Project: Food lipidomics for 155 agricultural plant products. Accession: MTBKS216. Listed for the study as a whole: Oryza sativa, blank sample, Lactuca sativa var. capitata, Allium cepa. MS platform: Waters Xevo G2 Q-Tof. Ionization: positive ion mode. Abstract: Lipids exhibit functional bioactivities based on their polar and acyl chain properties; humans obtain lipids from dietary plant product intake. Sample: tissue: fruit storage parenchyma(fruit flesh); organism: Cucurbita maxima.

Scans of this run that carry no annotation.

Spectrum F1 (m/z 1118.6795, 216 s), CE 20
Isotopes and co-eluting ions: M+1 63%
(145.0528,88)
(163.0587,328)
(164.0706,53)
(259.2046,93)
(261.2214,48)
(262.2298,43)
(325.0963,68)
(325.1135,43)
(335.2385,179)
(335.2574,141)
(335.2743,81)
(336.2642,42)
(337.2754,432)
(457.3377,40)
(463.3565,68)
(597.4749,128)
(597.5002,121)
(598.4810,119)
(598.4995,37)
(615.4935,1000)
(616.4764,239)
(616.5131,341)

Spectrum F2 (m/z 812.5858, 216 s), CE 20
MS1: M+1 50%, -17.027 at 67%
(133.0978,28)
(151.1107,41)
(159.1214,29)
(161.1331,49)
(184.0719,252)
(185.0794,28)
(219.1662,46)
(259.1987,49)
(259.2159,25)
(277.2048,83)
(277.2170,222)
(333.2423,33)
(339.2878,165)
(341.3045,31)
(351.2511,172)
(352.2777,30)
(615.3121,41)
(615.5013,1000)
(616.4995,329)
(617.5069,109)
(618.5034,38)
(633.5270,46)

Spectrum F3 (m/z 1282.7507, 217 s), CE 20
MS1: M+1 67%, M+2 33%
(127.0360,51)
(145.0500,93)
(163.0621,579)
(325.1105,286)
(335.2458,46)
(335.2661,69)
(337.2691,430)
(337.2871,122)
(338.2772,69)
(339.2834,41)
(340.2963,65)
(487.1455,88)
(487.1825,43)
(599.4996,224)
(600.4878,64)
(600.5169,54)
(600.5470,40)
(617.5072,1000)
(618.5162,342)
(649.2052,96)
(779.5707,76)
(1282.7477,474)

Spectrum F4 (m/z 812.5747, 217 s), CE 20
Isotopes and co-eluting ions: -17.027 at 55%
(184.0767,770)
(185.0744,118)
(277.2125,380)
(277.2288,118)
(278.2158,115)
(332.1559,126)
(333.2453,114)
(339.2870,683)
(340.2958,795)
(341.3059,151)
(351.2461,285)
(351.2644,185)
(573.5231,135)
(615.5065,1000)
(615.5349,318)
(616.4675,119)
(616.5013,774)
(616.5451,111)
(617.4977,402)
(617.5312,131)
(618.5192,96)
(812.5649,109)

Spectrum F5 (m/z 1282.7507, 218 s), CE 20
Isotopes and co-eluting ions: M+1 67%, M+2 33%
(145.0469,121)
(163.0600,637)
(261.2185,45)
(325.1140,461)
(326.1129,52)
(335.2660,49)
(337.2727,214)
(339.2827,124)
(339.3004,92)
(340.2877,36)
(487.1677,66)
(488.1563,38)
(599.5087,233)
(600.4682,31)
(600.5117,75)
(617.5073,1000)
(618.5016,527)
(619.5042,43)
(619.5433,38)
(779.5766,47)
(1265.7136,32)
(1282.7482,334)

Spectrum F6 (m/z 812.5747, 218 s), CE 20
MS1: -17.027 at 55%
(107.0759,169)
(151.1110,254)
(161.1373,412)
(177.1613,169)
(184.0709,452)
(184.0811,365)
(227.1355,163)
(259.2071,364)
(277.2107,263)
(277.2255,202)
(333.2472,228)
(339.2916,348)
(341.2942,133)
(351.2480,179)
(408.3518,156)
(550.4966,641)
(615.4973,1000)
(616.4960,503)
(616.5251,179)
(617.5135,719)
(633.5240,143)
(755.5210,159)

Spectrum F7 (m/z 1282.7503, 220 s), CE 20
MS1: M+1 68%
(157.0471,59)
(163.0614,616)
(164.0648,149)
(189.1655,166)
(253.0802,72)
(317.2393,75)
(325.0989,133)
(325.1219,575)
(335.2419,137)
(335.2598,103)
(337.2687,317)
(339.2857,159)
(340.3029,82)
(451.1382,65)
(487.1685,290)
(599.4862,86)
(599.5185,221)
(600.4927,176)
(617.5159,1000)
(618.4680,80)
(618.5035,201)
(618.5449,63)

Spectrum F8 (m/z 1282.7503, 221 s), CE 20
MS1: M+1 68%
(127.0319,85)
(145.0577,79)
(164.0565,72)
(201.1574,94)
(247.2197,189)
(289.1053,1000)
(325.1107,695)
(325.1403,104)
(326.1226,104)
(335.2586,727)
(337.2856,121)
(339.3046,755)
(478.3786,82)
(599.5076,85)
(601.5221,72)
(617.4963,774)
(617.5240,355)
(618.5141,170)
(619.5121,160)
(638.4211,179)
(779.5891,104)
(1282.7605,481)

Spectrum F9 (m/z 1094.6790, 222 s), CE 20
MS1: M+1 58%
(127.0408,67)
(145.0511,62)
(163.0609,342)
(243.2142,144)
(261.2108,45)
(261.2261,203)
(313.2748,667)
(314.2855,187)
(325.1009,86)
(325.1241,111)
(335.2566,548)
(335.2699,172)
(336.2580,110)
(336.2746,78)
(573.4869,560)
(574.4608,61)
(574.4875,93)
(591.4976,1000)
(591.6193,77)
(592.4928,283)
(592.5175,96)
(753.5456,51)

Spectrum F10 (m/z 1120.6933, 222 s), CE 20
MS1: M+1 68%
(127.0385,40)
(145.0508,64)
(163.0609,316)
(261.2203,32)
(263.2349,36)
(325.1105,117)
(326.1286,48)
(335.2487,31)
(335.2665,24)
(337.1854,36)
(337.2730,547)
(338.2780,101)
(339.2852,69)
(409.8582,20)
(599.5026,354)
(600.5040,172)
(617.5134,1000)
(618.5130,434)
(619.5253,43)
(761.5182,30)
(780.5574,22)
(1120.6958,95)

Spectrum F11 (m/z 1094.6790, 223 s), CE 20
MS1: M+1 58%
(122.0654,48)
(127.0415,50)
(145.0495,164)
(163.0613,560)
(243.2141,40)
(255.1810,41)
(261.2216,180)
(311.2598,46)
(313.2728,1000)
(314.2763,74)
(317.2366,51)
(325.0952,78)
(325.1174,72)
(335.2580,928)
(336.2518,126)
(573.4843,567)
(574.4736,177)
(574.5046,69)
(591.4967,838)
(592.5005,322)
(593.3716,37)
(593.5031,75)

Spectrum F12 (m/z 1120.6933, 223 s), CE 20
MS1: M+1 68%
(127.0413,27)
(145.0513,83)
(163.0611,279)
(164.0656,21)
(245.2317,22)
(261.2216,51)
(263.2352,31)
(325.1093,138)
(335.2563,109)
(337.2732,541)
(338.2732,125)
(339.2867,156)
(340.2939,20)
(547.4398,19)
(599.5000,390)
(600.4970,106)
(600.5184,52)
(617.5115,1000)
(618.5145,427)
(619.5203,47)
(779.5630,24)
(1120.6974,145)

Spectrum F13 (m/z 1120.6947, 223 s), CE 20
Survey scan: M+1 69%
(127.0392,39)
(145.0507,119)
(163.0606,397)
(164.0637,31)
(261.2253,50)
(325.1134,139)
(335.2558,127)
(337.2722,465)
(338.2662,32)
(338.2794,71)
(339.2896,172)
(340.2941,33)
(525.4699,21)
(599.5016,395)
(600.5026,161)
(601.5090,22)
(617.5114,1000)
(618.5153,381)
(619.5130,65)
(619.5338,33)
(779.5599,30)
(1120.6930,148)

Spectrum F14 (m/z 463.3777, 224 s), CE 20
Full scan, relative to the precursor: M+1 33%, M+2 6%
(105.0691,41)
(107.0837,58)
(107.0898,32)
(121.0619,41)
(133.0965,1000)
(133.1267,32)
(133.1561,32)
(134.1048,35)
(135.1186,135)
(137.0616,43)
(161.0988,563)
(162.1106,468)
(179.1084,862)
(180.0919,32)
(180.1075,151)
(180.1156,188)
(181.1157,76)
(355.0767,35)
(387.4403,40)

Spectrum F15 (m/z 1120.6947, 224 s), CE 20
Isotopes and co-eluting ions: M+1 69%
(127.0398,31)
(145.0501,79)
(163.0603,326)
(164.0635,21)
(261.2227,71)
(325.1075,97)
(325.1216,54)
(335.2576,223)
(336.2508,18)
(337.2730,377)
(338.2787,56)
(339.2885,224)
(340.2915,62)
(599.5027,316)
(600.5056,149)
(601.5061,26)
(617.5101,1000)
(618.5112,357)
(619.5136,49)
(619.5370,18)
(779.5573,24)
(1120.6929,148)

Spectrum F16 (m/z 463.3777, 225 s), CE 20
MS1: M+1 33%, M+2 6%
(105.0714,61)
(105.0796,61)
(107.0902,329)
(117.0758,96)
(119.0487,57)
(133.1003,113)
(133.1081,57)
(135.1085,57)
(135.1237,300)
(136.1185,70)
(137.0651,57)
(161.0965,252)
(161.1099,96)
(179.0710,109)
(179.1004,568)
(179.1142,1000)

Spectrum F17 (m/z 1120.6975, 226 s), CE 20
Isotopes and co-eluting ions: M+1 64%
(127.0402,27)
(145.0443,25)
(145.0518,66)
(163.0611,266)
(261.2150,70)
(325.1163,86)
(335.2589,216)
(337.2621,72)
(337.2749,218)
(338.2776,43)
(339.2865,210)
(340.2887,120)
(588.2589,44)
(599.4971,339)
(600.5079,154)
(601.5205,48)
(617.5101,1000)
(618.5139,428)
(619.5110,44)
(761.5667,35)
(779.5687,27)
(1120.7012,119)

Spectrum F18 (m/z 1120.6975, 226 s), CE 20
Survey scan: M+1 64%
(127.0350,56)
(145.0490,77)
(163.0609,427)
(261.2151,101)
(325.1123,131)
(335.2603,277)
(336.2526,39)
(336.2710,40)
(337.2660,121)
(337.2807,133)
(338.2728,77)
(339.2894,277)
(340.2955,67)
(447.3763,55)
(599.4698,43)
(599.5049,300)
(600.4966,56)
(600.5164,64)
(601.5271,75)
(617.5088,1000)
(618.5126,491)
(1120.7130,161)

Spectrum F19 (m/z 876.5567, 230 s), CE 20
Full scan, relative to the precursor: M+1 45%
(123.1134,13)
(135.1173,17)
(161.1446,14)
(188.0955,21)
(220.0388,44)
(239.2346,33)
(286.0655,20)
(304.0764,44)
(573.4853,1000)
(574.4905,369)
(575.4844,37)
(575.5165,15)
(601.5192,68)
(792.4739,19)
(792.5236,77)
(793.4958,12)
(793.5338,17)
(840.5272,27)
(858.5058,16)
(858.5490,31)
(859.5635,13)
(876.5649,120)

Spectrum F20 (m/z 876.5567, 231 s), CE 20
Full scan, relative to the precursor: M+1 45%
(107.0823,28)
(121.1002,18)
(152.0696,18)
(188.0855,17)
(220.0178,74)
(220.0376,77)
(220.0495,21)
(232.0356,19)
(240.2402,53)
(286.0687,24)
(304.0889,47)
(573.4872,1000)
(574.4937,473)
(575.4864,113)
(576.4854,19)
(601.5140,99)
(745.4153,68)
(792.5179,145)
(793.5079,45)
(794.4989,30)
(858.5341,92)
(876.5628,127)

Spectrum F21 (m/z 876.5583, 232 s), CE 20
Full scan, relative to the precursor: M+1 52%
(135.1171,51)
(173.1372,38)
(220.0385,76)
(240.2350,36)
(250.0486,26)
(268.0541,26)
(286.0535,21)
(304.0557,53)
(304.0793,41)
(308.3022,56)
(573.4817,1000)
(574.4843,352)
(575.5082,75)
(577.6055,42)
(601.5147,98)
(792.5208,32)
(793.4974,22)
(793.5374,26)
(807.6085,26)
(841.5289,44)
(858.5413,60)
(876.5492,197)

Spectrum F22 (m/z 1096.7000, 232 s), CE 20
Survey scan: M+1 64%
(127.0389,84)
(145.0510,84)
(163.0619,343)
(223.8611,95)
(245.2204,133)
(263.2398,43)
(313.2743,1000)
(314.2752,203)
(314.2889,68)
(325.1045,60)
(325.1159,108)
(337.2361,49)
(337.2713,707)
(338.2804,71)
(575.4592,70)
(575.5016,700)
(576.5085,350)
(577.4958,51)
(593.5117,296)
(594.5242,68)
(755.5765,41)
(1096.6931,154)

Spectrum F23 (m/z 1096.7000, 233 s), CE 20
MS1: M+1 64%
(110.9588,39)
(127.0328,184)
(145.0468,119)
(145.0536,85)
(163.0597,282)
(263.2397,133)
(313.2716,1000)
(314.2694,105)
(314.2912,38)
(325.1100,177)
(325.1299,38)
(337.2530,74)
(337.2676,143)
(337.2815,309)
(338.2675,76)
(338.2850,40)
(575.5039,726)
(576.4761,52)
(576.5128,163)
(577.4957,38)
(593.5206,313)
(594.4963,117)

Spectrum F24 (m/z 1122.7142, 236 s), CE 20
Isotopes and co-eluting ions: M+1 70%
(145.0522,104)
(163.0593,464)
(164.0557,49)
(245.2374,67)
(263.2360,43)
(264.2356,37)
(325.1125,180)
(325.1376,52)
(337.2717,596)
(338.2795,98)
(339.2901,686)
(340.2960,152)
(527.4877,38)
(601.5182,1000)
(602.5229,431)
(603.5068,40)
(619.4895,108)
(619.5330,611)
(620.4963,64)
(620.5329,240)
(621.5190,45)
(1122.7114,211)

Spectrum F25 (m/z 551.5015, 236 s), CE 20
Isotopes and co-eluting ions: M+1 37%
(104.9114,40)
(109.1033,371)
(110.1046,13)
(111.1179,15)
(123.1188,101)
(124.1211,19)
(135.1198,14)
(155.0907,20)
(163.1216,17)
(184.1214,21)
(197.1381,33)
(198.1289,13)
(201.1190,14)
(201.1613,12)
(203.1364,16)
(222.1420,13)
(223.2294,16)
(237.1720,13)
(239.2362,128)
(240.2404,35)
(374.2075,13)
(551.5095,1000)

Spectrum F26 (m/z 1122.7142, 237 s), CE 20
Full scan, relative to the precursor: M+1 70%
(127.0391,34)
(145.0494,104)
(163.0553,122)
(163.0621,250)
(325.0960,50)
(325.1181,163)
(326.1161,29)
(337.2731,456)
(338.2688,96)
(339.2875,685)
(340.2902,110)
(340.3014,51)
(601.5089,1000)
(602.5053,151)
(602.5327,211)
(603.5038,31)
(603.5271,47)
(619.5286,625)
(620.5407,226)
(621.5472,44)
(782.5797,29)
(1122.7162,102)

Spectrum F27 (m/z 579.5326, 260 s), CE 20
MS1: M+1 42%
(109.0973,92)
(109.1030,170)
(110.0714,61)
(123.1248,62)
(133.0656,28)
(137.1334,26)
(161.1058,38)
(168.1271,38)
(169.1033,23)
(173.1605,44)
(189.1049,28)
(197.1418,26)
(267.2725,25)
(480.3564,53)
(562.4182,49)
(579.5375,1000)

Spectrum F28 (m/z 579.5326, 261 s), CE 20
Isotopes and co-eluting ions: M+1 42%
(109.1042,381)
(110.1045,135)
(119.0811,193)
(125.1362,129)
(135.0877,123)
(135.1213,146)
(137.1338,299)
(157.1087,152)
(197.1073,193)
(267.2599,105)
(579.5308,1000)

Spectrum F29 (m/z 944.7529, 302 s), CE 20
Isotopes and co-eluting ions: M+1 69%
(259.2085,528)
(261.2250,635)
(275.2115,481)
(277.2193,407)
(285.1779,462)
(291.1904,334)
(534.4343,369)
(560.4299,490)
(597.5101,920)
(599.5043,875)
(609.4351,312)
(632.5010,350)
(770.5986,901)
(793.6381,487)
(794.6423,328)
(802.6858,605)
(827.6102,299)
(875.6874,400)
(875.7349,707)
(876.7261,742)
(891.7192,475)
(892.6860,1000)

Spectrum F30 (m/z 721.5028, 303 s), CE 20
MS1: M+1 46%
(149.1416,43)
(189.0547,41)
(273.1934,39)
(383.1412,132)
(384.1426,43)
(397.3444,41)
(417.8199,31)
(439.2129,227)
(440.2051,80)
(495.2431,281)
(495.2729,579)
(496.2733,251)
(551.3221,1000)
(552.3195,73)
(600.5306,34)
(607.2299,65)
(607.3650,190)
(607.4020,756)
(608.3972,120)
(663.4059,57)
(663.4547,633)
(668.4495,38)
